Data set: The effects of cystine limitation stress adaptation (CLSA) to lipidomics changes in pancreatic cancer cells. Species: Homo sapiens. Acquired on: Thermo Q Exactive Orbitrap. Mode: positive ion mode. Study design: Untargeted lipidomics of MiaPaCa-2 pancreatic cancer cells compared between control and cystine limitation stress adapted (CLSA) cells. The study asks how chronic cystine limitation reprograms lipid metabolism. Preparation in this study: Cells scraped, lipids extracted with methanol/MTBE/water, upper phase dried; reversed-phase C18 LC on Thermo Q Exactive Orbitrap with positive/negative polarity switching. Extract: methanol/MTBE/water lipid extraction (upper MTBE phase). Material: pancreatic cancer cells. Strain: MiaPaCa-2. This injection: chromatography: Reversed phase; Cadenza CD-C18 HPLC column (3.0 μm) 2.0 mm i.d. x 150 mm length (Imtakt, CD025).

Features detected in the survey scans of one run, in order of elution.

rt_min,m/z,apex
5.34,416.3734,6.6e5
5.34,422.3394,5.4e5
5.34,328.3209,5.3e5
5.34,444.4048,4.1e5
5.34,285.2425,3.7e5
5.37,436.3422,1.2e6
5.37,335.2213,7.7e5
5.37,380.2794,6.7e5
5.37,408.3105,4.8e5
5.37,438.2333,4.1e5
5.37,298.2743,3.8e5
5.41,509.3718,4.7e5
5.41,344.2795,4.4e5
5.41,394.2950,3.9e5
5.41,194.1176,3.8e5
5.44,594.3844,5.7e5
5.44,357.2998,4.0e5
5.44,492.4054,3.5e5
5.47,480.3449,5.4e6
5.47,199.1806,3.4e5
5.47,506.4229,3.4e5
5.47,156.1748,3.3e5
5.52,144.1747,4.5e6
5.52,422.3264,1.6e6
5.52,182.9853,7.9e5
5.52,520.4393,7.3e5
5.52,307.1945,6.8e5
5.52,506.2962,5.4e5
5.52,490.2652,4.0e5
5.52,414.2488,3.3e5
5.54,419.3184,1.3e6
5.54,506.3605,1.1e6
5.54,494.2598,3.3e5
5.58,320.1703,7.9e5
5.58,462.3422,3.4e5
5.65,448.3272,8.5e5
5.65,456.4047,3.6e5
5.65,356.3158,3.4e5
5.69,372.3108,1.6e6
5.69,304.3000,8.2e5
5.69,332.3311,7.7e5
5.73,406.3678,8.4e5
5.73,264.1440,4.2e5
5.73,538.3583,3.7e5
5.73,392.3524,3.7e5
5.81,784.4670,4.3e5
5.81,305.1787,4.0e5
5.89,460.4360,5.0e5
5.93,438.2974,2.4e6
5.93,418.3890,4.0e5
5.96,508.3764,1.5e6
5.96,376.3421,5.7e5
5.96,235.1692,3.8e5
5.99,494.3330,4.6e5
5.99,372.3472,3.8e5
6.03,144.1747,4.5e6
6.03,330.3002,5.3e5
6.03,288.2532,4.0e5
6.03,250.1284,3.3e5
6.06,314.2841,3.5e5
6.06,171.1573,3.4e5
6.10,510.3559,3.9e5
6.10,223.0966,3.5e5
6.15,414.3941,5.2e5
6.15,407.2471,3.2e5
6.19,256.2635,2.1e6
6.19,309.3263,1.5e6
6.23,440.3136,3.4e6
6.23,343.3684,4.1e5
6.26,540.4029,6.7e5
6.26,357.3840,5.7e5
6.26,526.3874,3.4e5
6.30,144.1747,3.8e6
6.30,624.3892,4.3e5
6.33,446.2753,9.3e5
6.33,526.2860,5.3e5
6.33,307.3109,3.6e5
6.33,269.1381,3.4e5
6.33,288.1443,3.4e5
6.38,304.2998,3.3e6
6.38,493.3767,1.9e6
6.38,300.2897,1.6e6
6.38,398.3265,1.3e6
6.38,492.2804,1.1e6
6.38,466.3289,9.2e5
6.38,494.3609,8.2e5
6.38,376.1967,7.9e5
6.38,444.3320,7.3e5
6.38,488.3585,7.0e5
6.38,400.3425,6.7e5
6.38,464.2493,5.7e5
6.38,576.3743,5.5e5
6.38,552.3379,5.0e5
6.38,564.3022,5.0e5
6.38,521.3516,4.9e5
6.38,592.3687,4.9e5
6.38,474.2699,4.5e5
6.38,242.2841,4.5e5
6.38,590.3532,4.3e5
6.38,560.3435,4.1e5
6.38,566.3172,4.0e5
6.38,536.3070,3.9e5
6.38,502.3015,3.6e5
6.38,442.3172,3.4e5
6.38,416.2279,3.3e5
6.43,282.2216,3.9e6
6.43,416.2643,1.1e6
6.43,272.1492,1.0e6
6.43,306.2275,5.0e5
6.43,388.3058,4.7e5
6.43,532.3119,3.4e5
6.43,518.3688,3.3e5
6.43,237.1485,3.2e5
6.48,390.2487,2.8e6
6.48,376.2694,2.2e6
6.48,182.9852,6.2e5
6.48,421.2990,5.2e5
6.48,338.2172,4.5e5
6.48,488.2858,3.7e5
6.48,337.2050,3.6e5
6.48,288.2533,3.3e5
6.52,350.2537,2.1e6
6.52,318.2275,1.5e6
6.52,326.3053,1.3e6
6.52,430.2801,7.8e5
6.52,348.2744,7.8e5
6.52,494.3326,4.8e5
6.52,255.1226,4.0e5
6.52,423.2784,4.0e5
6.52,418.3164,3.9e5
6.52,339.1414,3.8e5
6.52,522.3638,3.6e5
6.52,360.3108,3.6e5
6.56,440.4098,2.7e6
6.56,358.2224,9.0e5
6.56,379.2520,5.6e5
6.56,157.0860,5.5e5
6.56,568.3328,3.9e5
6.56,358.3678,3.7e5
6.59,361.2415,7.6e5
6.59,323.1895,6.1e5
6.59,427.4260,5.2e5
6.59,294.1546,3.6e5
6.59,168.1383,3.3e5
6.63,256.1543,5.6e5
6.63,230.1387,5.0e5
6.63,168.1747,3.3e5
6.67,566.3534,5.0e5
6.67,262.1285,3.9e5
6.67,433.3347,3.6e5
6.70,243.1227,3.7e5
6.74,209.1173,3.5e5
6.81,186.1126,4.3e5
6.81,197.1173,4.2e5
6.84,495.2998,3.5e5
6.88,312.3624,1.2e6
6.88,193.1434,3.9e5
6.88,472.3271,3.8e5
6.91,256.2635,1.6e6
6.91,327.0080,6.0e5
6.91,494.3607,3.5e5
6.94,330.3001,5.6e5
6.94,508.2757,4.5e5
6.94,308.1704,4.3e5
7.02,144.1747,4.1e6
7.02,494.3230,1.5e6
7.02,414.3942,4.4e5
7.02,289.1840,3.9e5
7.02,349.2052,3.4e5
7.02,432.2229,3.4e5
7.05,370.2588,8.1e5
7.05,311.2581,5.7e5
7.05,258.2064,4.2e5
7.05,229.1071,3.8e5
7.09,369.3839,5.2e5
7.12,412.3786,3.8e5
7.15,336.2531,1.1e6
7.15,427.3896,4.4e5
7.15,141.1387,3.8e5
7.15,213.1486,3.7e5
7.15,444.2593,3.6e5
7.19,428.3735,8.2e5
7.19,282.2791,6.5e5
7.19,345.2466,4.9e5
7.19,184.9857,4.2e5
7.19,437.3739,3.9e5
7.19,340.2482,3.6e5
7.33,182.9853,1.1e6
7.33,300.1805,7.9e5
7.33,180.1383,4.5e5
7.33,538.3583,4.3e5
7.33,538.3225,3.4e5
7.37,534.3277,7.4e5
7.37,480.2807,5.5e5
7.37,592.3691,4.8e5
7.37,199.1887,3.5e5
7.37,229.1435,3.3e5
7.41,422.3115,4.4e5
7.41,400.3060,3.9e5
7.41,510.3276,3.6e5
